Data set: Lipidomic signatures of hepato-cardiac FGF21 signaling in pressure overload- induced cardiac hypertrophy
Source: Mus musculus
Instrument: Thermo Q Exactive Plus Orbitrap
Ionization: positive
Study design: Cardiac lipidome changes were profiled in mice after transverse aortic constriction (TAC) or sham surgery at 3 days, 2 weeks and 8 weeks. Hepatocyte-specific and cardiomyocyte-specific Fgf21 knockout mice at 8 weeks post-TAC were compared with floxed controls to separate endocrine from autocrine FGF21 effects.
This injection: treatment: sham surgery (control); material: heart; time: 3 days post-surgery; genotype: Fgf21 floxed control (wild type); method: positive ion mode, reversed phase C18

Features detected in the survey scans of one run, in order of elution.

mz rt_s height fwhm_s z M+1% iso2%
850.5913 316 2.3e5 8 - - -
434.7607 316 1.3e5 12 - - -
385.2725 316 9.5e4 10 - - -
207.7657 317 1.1e6 6 - - -
807.5747 317 9.7e5 7 1 75 -
207.7628 317 4.7e5 7 - - -
788.5560 317 3.0e5 9 - - -
1256.8403 317 2.9e5 9 - - -
902.5523 317 2.7e5 5 - - -
829.5750 317 2.7e5 5 - - -
765.5267 317 2.6e5 5 - - -
849.5355 317 2.3e5 11 2 114 -
1275.3092 317 1.8e5 8 - - -
702.5639 317 1.6e5 5 - - -
208.0165 317 1.4e5 4 - - -
207.5142 317 1.4e5 5 - - -
171.1375 317 1.0e5 13 - - -
495.8880 318 1.5e6 6 2 57 -
835.5289 318 4.5e5 8 1 77 -
738.5086 318 3.6e5 2 1 73 -
990.7700 318 2.5e5 7 - - -
330.9276 318 2.3e5 7 3 81 -
226.1196 318 9.9e4 6 - - -
197.1167 318 9.4e4 7 - - -
419.3122 319 7.5e5 7 2 49 -
553.8938 319 7.1e5 13 1 30 -
837.6133 321 8.1e5 8 1 59 -
1274.8093 321 3.1e5 10 - - -
742.5399 321 2.0e5 9 1 60 -
180.1379 321 1.4e5 53 - - -
742.5342 321 2.4e5 7 1 51 -
651.5337 321 1.6e5 5 1 39 -
208.1326 321 8.6e4 5 - - -
1267.8302 322 3.1e5 7 2 94 -
933.4944 322 1.5e5 11 - - -
388.2531 322 1.5e5 57 - - -
853.0464 323 2.2e5 7 - - -
784.4866 323 1.8e5 9 1 39 -
195.1221 323 1.6e5 3 - - -
242.2836 323 1.5e5 55 - - -
859.0292 323 1.1e5 6 - - -
1308.3031 323 9.5e4 4 - - -
515.5373 323 9.0e4 18 - - -
762.5418 324 6.4e5 10 1 46 -
868.5214 324 5.4e5 20 1 60 -
890.6261 324 4.1e5 12 - - -
549.4866 324 1.1e5 10 - - -
476.3056 324 7.5e4 28 - - -
888.5990 324 3.6e5 19 1 57 -
874.6061 324 3.4e5 21 1 52 -
914.5184 324 8.2e4 9 - - -
826.5376 325 3.3e5 9 1 38 -
752.5186 325 2.6e5 10 1 45 -
242.2584 325 8.1e4 53 - - -
209.1167 325 7.1e4 7 - - -
153.0907 325 7.0e4 51 - - -
920.5377 326 2.1e5 10 1 40 -
963.6793 326 1.7e5 11 1 55 -
891.6321 326 9.6e4 11 - - -
284.2060 326 7.0e4 16 - - -
861.5239 326 7.0e4 5 - - -
169.1696 327 1.3e6 18 - - -
838.5342 327 6.9e5 8 1 56 19
862.6029 327 2.0e5 9 1 53 -
937.5270 327 2.0e5 10 1 41 -
788.5884 327 1.1e5 6 1 59 -
182.1648 327 9.3e4 15 - - -
198.1484 327 7.6e4 9 - - -
388.2110 327 7.0e4 15 - - -
878.5733 328 9.0e5 7 1 62 -
1034.7961 328 8.5e5 7 1 62 25
861.5459 328 4.8e5 7 1 54 13
345.6031 328 3.0e5 8 3 86 -
170.0961 328 7.4e4 50 - - -
883.5299 329 2.4e5 8 1 53 -
711.5411 329 2.4e5 8 1 52 -
790.5754 329 1.5e5 10 - - -
637.5180 329 1.2e5 6 - - -
562.5185 329 8.6e4 4 - - -
914.5737 329 7.5e4 5 - - -
195.1224 330 1.6e5 11 - - -
625.5869 330 1.1e5 4 - - -
820.5286 330 1.1e5 5 - - -
196.1328 330 9.3e4 30 - - -
302.1954 331 8.7e4 53 - - -
814.5355 332 1.5e6 7 1 51 -
909.6315 332 7.9e5 7 1 47 16
867.5849 332 6.9e5 8 1 52 15
923.6472 332 5.5e5 7 1 51 19
721.5855 332 4.4e5 9 1 41 10
881.6013 332 4.2e5 6 - - -
820.5853 332 3.1e5 9 - - -
764.5392 332 2.8e5 5 1 50 -
844.5067 332 2.6e5 6 1 47 -
778.5548 332 1.8e5 5 1 48 -
840.5869 332 1.7e5 14 1 61 -
895.6164 332 1.3e5 8 - - -
570.4570 332 1.0e5 53 - - -
372.2219 332 8.9e4 50 - - -
722.4908 332 7.4e4 8 - - -
